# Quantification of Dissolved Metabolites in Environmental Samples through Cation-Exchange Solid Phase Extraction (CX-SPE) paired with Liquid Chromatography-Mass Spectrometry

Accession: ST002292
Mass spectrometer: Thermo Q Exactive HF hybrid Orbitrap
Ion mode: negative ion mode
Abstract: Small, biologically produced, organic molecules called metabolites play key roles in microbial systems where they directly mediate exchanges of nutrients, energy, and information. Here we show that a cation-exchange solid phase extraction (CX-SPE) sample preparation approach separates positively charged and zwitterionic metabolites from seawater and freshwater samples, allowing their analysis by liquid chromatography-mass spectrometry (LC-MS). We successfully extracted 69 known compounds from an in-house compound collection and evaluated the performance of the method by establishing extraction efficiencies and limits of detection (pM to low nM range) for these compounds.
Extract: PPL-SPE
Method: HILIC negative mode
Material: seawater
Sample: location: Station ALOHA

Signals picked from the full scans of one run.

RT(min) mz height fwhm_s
9.41 407.135 4.7e4 37
9.41 271.119 4.6e4 16
9.41 337.105 4.5e4 31
9.43 164.836 2.6e5 6
9.43 207.089 6.3e4 10
9.43 164.057 5.0e4 6
9.43 117.045 4.1e4 7
9.43 172.071 4.1e4 15
9.43 168.041 3.8e4 7
9.44 76.987 7.0e4 11
9.44 132.020 4.2e4 16
9.46 130.956 1.8e5 45
9.46 259.937 1.2e5 42
9.46 329.125 1.0e5 41
9.46 311.078 8.3e4 48
9.46 93.020 6.5e4 9
9.46 123.067 5.1e4 9
9.46 92.032 4.4e4 12
9.46 343.141 4.1e4 43
9.47 229.003 6.9e4 23
9.47 298.094 4.6e4 49
9.47 303.109 4.2e4 20
9.47 331.105 4.1e4 48
9.49 243.088 1.6e5 63
9.49 115.029 7.1e4 20
9.49 269.067 7.0e4 53
9.49 210.938 6.8e4 13
9.49 155.036 6.6e4 6
9.49 395.099 5.2e4 39
9.49 287.114 5.0e4 37
9.49 244.120 4.8e4 9
9.49 258.099 4.1e4 10
9.49 425.146 4.1e4 33
9.49 132.039 4.0e4 6
9.49 158.055 3.9e4 5
9.49 209.060 3.9e4 7
9.49 269.116 3.8e4 8
9.49 313.104 3.8e4 6
9.50 299.078 1.1e5 39
9.50 259.083 8.3e4 46
9.50 132.953 7.5e4 53
9.50 369.156 5.7e4 43
9.50 413.146 4.3e4 12
9.50 309.110 3.9e4 18
9.50 325.105 3.7e4 44
9.54 283.083 9.2e4 40
9.54 329.089 7.7e4 19
9.54 399.130 5.1e4 57
9.54 357.836 4.5e4 5
9.54 345.120 4.3e4 15
9.54 385.151 3.9e4 14
9.55 271.083 1.2e5 49
9.55 353.089 8.0e4 36
9.55 337.094 8.0e4 38
9.55 397.151 6.3e4 29
9.55 327.073 6.2e4 61
9.55 245.104 5.1e4 60
9.55 312.110 4.5e4 28
9.57 112.998 2.4e5 56
9.57 304.017 1.9e5 53
9.57 227.023 1.1e5 37
9.57 333.916 7.9e4 33
9.57 315.110 7.8e4 45
9.57 273.099 6.2e4 47
9.57 369.084 4.8e4 25
9.57 326.089 4.6e4 20
9.58 311.913 2.0e5 37
9.58 367.104 9.9e4 46
9.58 343.104 7.6e4 64
9.58 317.089 4.2e4 35
9.60 61.017 7.6e4 22
9.60 308.010 4.5e4 25
9.60 135.894 4.4e4 54
9.60 311.089 3.8e4 17
9.60 282.099 3.7e4 14
9.62 61.001 2.3e5 21
9.63 152.883 1.1e5 49
9.63 195.044 5.8e4 39
9.63 201.089 5.8e4 16
9.63 232.084 4.9e4 49
9.63 227.105 4.8e4 21
9.63 361.975 4.0e4 19
9.63 158.035 4.0e4 50
9.65 315.906 6.1e4 36
9.66 260.919 6.4e4 33
9.68 249.058 1.4e5 50
9.68 63.991 5.7e4 47
9.68 307.094 5.1e4 22
9.69 276.932 1.9e5 33
9.69 259.921 1.1e5 30
9.69 250.050 9.1e4 47
9.69 334.914 4.7e4 26
9.69 277.932 4.3e4 24
9.71 331.920 2.7e5 33
9.72 336.899 1.3e5 38
9.72 357.836 4.0e4 18
9.74 132.992 6.4e4 43
9.79 275.936 4.8e4 25
9.80 108.901 1.6e5 35
9.80 197.958 5.8e4 25
9.80 177.040 5.7e4 13
9.80 156.041 4.0e4 19
9.82 242.930 8.3e4 7
9.82 244.928 7.0e4 8
9.82 132.020 3.8e4 45
9.83 257.925 1.7e5 32
9.83 150.886 1.1e5 49
9.85 130.888 1.9e5 33
9.85 132.886 1.0e5 15
9.87 110.898 9.9e4 36
9.88 154.880 4.7e4 35
9.91 112.985 2.7e5 29
9.91 198.954 2.0e5 27
9.91 117.018 1.6e5 36
9.91 87.972 1.0e5 15
9.91 140.975 7.6e4 12
9.91 142.972 7.5e4 12
9.91 68.995 5.9e4 39
9.91 195.976 4.4e4 8
9.91 123.948 4.2e4 15
9.93 128.891 1.7e5 32
9.93 121.044 1.0e5 23
9.93 89.969 1.0e5 8
9.94 122.035 2.5e5 22
9.94 74.939 1.5e5 36
9.94 107.037 6.0e4 8
9.94 84.990 3.7e4 39
9.96 252.942 7.0e4 28
9.99 162.839 2.6e5 4
9.99 229.072 2.4e5 9
9.99 160.841 2.4e5 4
9.99 197.808 2.1e5 4
9.99 215.033 1.8e5 13
9.99 155.911 1.7e5 3
9.99 195.811 1.6e5 4
9.99 245.067 1.0e5 16
9.99 287.078 9.1e4 6
9.99 119.946 8.2e4 21
9.99 164.836 8.0e4 7
9.99 397.115 7.7e4 6
9.99 273.062 6.3e4 12
9.99 352.104 5.1e4 12
9.99 324.110 4.9e4 19
9.99 315.073 4.7e4 7
9.99 339.073 4.1e4 36
10.00 61.017 1.8e5 6
10.00 211.931 1.7e5 7
10.00 215.056 1.6e5 17
10.00 257.067 1.4e5 7
10.00 203.093 1.1e5 8
10.00 227.057 1.1e5 21
10.00 199.805 1.0e5 5
10.00 329.125 9.9e4 7
10.00 241.072 9.6e4 56
10.00 170.046 7.0e4 6
10.00 170.833 5.4e4 8
10.00 255.051 4.4e4 9
10.02 224.013 1.8e5 11
10.02 115.039 1.3e5 37
10.02 79.029 6.6e4 9
10.02 289.909 5.8e4 9
10.02 290.906 5.3e4 9
10.02 76.987 4.2e4 13
10.02 94.040 4.1e4 8
10.04 287.912 1.6e5 10
10.04 364.890 1.3e5 13
10.04 268.902 1.1e5 20
10.04 129.055 7.3e4 47
10.04 226.010 6.2e4 6
10.04 270.899 5.8e4 19
10.04 157.086 3.8e4 47
10.05 102.055 1.2e5 68
10.05 256.087 1.2e5 45
10.05 259.013 9.6e4 11
10.05 143.071 5.8e4 63
10.05 212.018 5.2e4 25
10.05 166.014 4.2e4 17
10.07 94.997 4.3e4 10
10.08 107.037 6.8e4 8
10.08 61.027 5.8e4 14
10.08 180.926 4.3e4 16
10.08 147.056 3.8e4 30
10.10 101.023 1.1e5 85
10.13 377.143 7.9e4 31
10.13 537.214 3.9e4 25
10.13 219.088 3.7e4 8
10.20 173.082 2.3e5 20
10.20 167.053 7.7e4 22
10.20 348.870 7.1e4 32
10.20 113.023 4.5e4 49
10.21 206.047 2.7e5 70
10.21 346.872 9.0e4 75
10.21 229.002 7.9e4 21
10.21 61.027 5.9e4 16
10.21 212.132 5.7e4 44
10.21 78.973 5.4e4 17
10.21 207.030 4.8e4 11
10.25 127.025 5.1e4 11
10.25 182.046 4.7e4 38
10.25 176.046 4.7e4 13
10.25 211.062 4.7e4 55
10.25 244.084 4.1e4 20
10.26 301.094 1.4e5 14
10.26 94.004 7.5e4 6
10.26 339.121 4.8e4 15
10.26 218.068 3.9e4 21
10.26 122.024 3.9e4 15
10.28 231.088 2.6e5 21
10.28 121.029 2.4e5 25
10.28 336.328 8.2e4 54
10.28 61.004 5.2e4 40
10.28 152.035 4.4e4 25
10.28 139.975 4.3e4 30
10.28 369.120 4.3e4 30
10.28 185.991 4.2e4 9
10.28 213.010 3.8e4 11
10.30 79.956 1.8e5 51
10.30 111.952 5.8e4 9
10.31 61.017 1.9e5 10
10.33 130.027 6.5e4 13
10.34 227.300 4.4e4 31
10.34 172.070 4.3e4 39
10.34 252.101 4.0e4 8
10.36 168.058 6.9e4 37
10.36 115.014 4.7e4 14
10.38 110.071 3.9e4 81
10.39 76.003 6.7e4 24
10.39 377.984 5.9e4 67
10.39 560.877 5.0e4 27
10.39 212.016 4.2e4 10
10.41 95.975 1.5e5 59
10.41 109.051 4.3e4 12
10.42 61.027 6.5e4 11
10.42 171.102 3.9e4 37
10.44 134.071 1.5e5 18
10.44 250.037 1.1e5 57
10.44 272.019 1.0e5 83
10.44 140.046 9.4e4 4
10.44 76.987 8.1e4 9
10.44 158.072 7.7e4 10
10.44 180.077 5.1e4 24
10.44 210.041 4.4e4 11
10.44 149.083 4.2e4 11
10.44 149.054 4.0e4 17
10.44 108.032 3.7e4 34
10.49 242.176 6.0e4 129
10.49 235.122 5.6e4 37
10.49 285.062 4.0e4 13
10.49 198.954 3.9e4 36
10.50 78.973 6.0e4 32
10.50 94.963 5.6e4 35
10.50 212.017 5.4e4 24
10.52 197.045 4.2e4 15
10.55 78.966 2.7e5 49
10.55 312.012 9.9e4 152
10.55 239.140 7.3e4 137
10.55 169.025 6.9e4 10
10.55 297.154 4.5e4 22
10.55 136.991 4.4e4 41
10.55 247.083 4.2e4 19
10.57 339.109 3.8e4 25
10.58 90.009 2.4e5 5
10.58 61.027 6.3e4 13
10.58 196.063 5.1e4 5
10.58 76.987 4.3e4 6
10.60 169.051 4.8e4 7
10.60 139.937 4.7e4 28
10.61 140.985 3.9e4 13
10.63 167.053 7.7e4 19
10.65 243.124 4.0e4 10
10.68 85.028 1.8e5 35
10.68 114.935 1.4e5 20
10.71 165.040 8.2e4 27
10.71 212.132 7.0e4 22
10.71 93.020 4.1e4 23
10.73 217.072 1.2e5 51
10.74 61.027 6.2e4 11
10.76 94.996 5.6e4 51
10.76 61.010 4.3e4 13
10.76 227.302 4.3e4 28
10.76 230.068 3.8e4 36
10.76 124.001 3.8e4 47
10.77 61.036 6.4e4 25
10.79 167.053 5.6e4 18
10.79 223.074 4.2e4 18
10.81 78.966 2.7e5 135
10.81 258.922 3.9e4 42
10.82 230.105 7.8e4 12
10.82 61.027 7.2e4 9
10.82 164.035 4.7e4 60
10.84 141.000 1.1e5 59
10.84 146.024 5.9e4 38
10.84 122.024 3.9e4 24
10.85 135.056 1.0e5 21
10.85 136.936 6.6e4 55
10.85 182.047 5.5e4 34
10.85 157.011 5.2e4 10
10.85 240.089 4.1e4 19
10.87 94.029 1.4e5 128
10.87 94.004 7.4e4 18
10.87 196.064 4.4e4 13
10.87 94.931 4.2e4 13
10.87 211.912 4.1e4 8
10.87 111.044 4.0e4 49
10.87 125.071 3.9e4 73
10.89 96.969 9.3e4 58
10.89 147.056 4.2e4 73
10.89 256.915 3.9e4 17
10.92 61.017 2.0e5 9
10.92 215.093 1.7e5 15
10.92 108.056 1.3e5 39
10.92 135.067 9.4e4 20
10.92 251.105 4.3e4 29
10.93 108.019 2.0e5 28
10.93 152.046 1.1e5 31
10.93 200.094 1.0e5 22
10.93 228.089 9.6e4 31
10.93 191.094 9.3e4 33
10.93 84.019 8.9e4 17
10.93 98.035 7.2e4 17
10.93 137.046 6.0e4 11
10.93 241.085 5.5e4 27
10.93 176.057 5.4e4 14
10.93 123.067 4.9e4 6
10.93 199.074 4.8e4 39
10.93 94.040 4.8e4 51
10.93 121.059 4.7e4 8
10.93 218.068 4.7e4 20
10.93 187.081 4.4e4 21
10.93 132.020 4.3e4 27
10.93 198.954 3.7e4 21
10.95 259.013 5.9e4 13
10.95 116.034 4.3e4 42
10.97 94.962 5.9e4 84
11.00 193.035 7.0e4 13
11.00 78.973 5.5e4 17
11.01 167.053 5.2e4 19
11.01 170.046 4.7e4 64
11.01 268.925 3.7e4 8
11.03 214.081 1.8e5 250
11.03 138.019 1.5e5 132
11.03 163.024 8.4e4 14
11.03 113.023 3.7e4 14
11.05 194.940 1.5e5 54
11.05 174.962 7.5e4 73
11.05 61.010 4.8e4 22
11.06 115.003 2.4e5 20
11.06 114.935 1.4e5 13
11.06 71.013 9.3e4 33
11.06 199.025 7.7e4 13
11.06 134.972 5.9e4 67
11.06 339.109 3.8e4 11
11.06 156.951 3.8e4 26
11.08 201.040 1.8e5 22
11.08 247.083 9.9e4 13
11.10 158.055 4.7e4 39
11.10 197.083 4.4e4 26
11.10 560.877 4.1e4 34
11.10 149.054 4.1e4 28
11.10 168.077 3.8e4 20
11.11 243.051 7.1e4 52
11.11 229.002 5.3e4 11
11.11 124.001 4.3e4 14
11.13 267.073 7.2e4 36
11.13 94.997 6.1e4 23
11.14 114.935 1.2e5 4
11.14 74.993 8.3e4 68
11.14 252.101 4.0e4 15
11.18 61.017 1.6e5 12
11.18 212.019 5.7e4 53
11.18 78.973 5.5e4 15
11.18 311.902 4.7e4 28
11.19 231.051 5.6e4 45
11.19 146.045 3.8e4 34
11.21 310.903 1.3e5 57
11.21 128.034 6.7e4 75
11.21 215.020 4.6e4 14
11.22 137.940 2.5e5 181
11.22 96.984 2.4e5 173
11.22 233.924 1.3e5 86
11.22 229.035 5.3e4 63
11.22 212.131 5.1e4 10
11.22 99.044 5.0e4 54
11.26 158.035 6.3e4 20
11.26 213.040 5.3e4 94
11.26 232.084 4.5e4 38
11.26 115.014 4.4e4 45
11.26 244.084 3.9e4 8
11.27 114.935 1.5e5 25
11.27 108.995 3.9e4 80
11.27 94.931 3.8e4 12
11.29 292.892 1.2e5 48
11.30 61.017 2.0e5 7
11.35 61.027 7.5e4 27
11.37 227.301 3.8e4 39
11.39 93.017 5.6e4 29
11.39 82.960 4.8e4 20
11.39 94.997 4.8e4 15
11.40 210.060 1.4e5 39
11.42 93.034 1.5e5 173
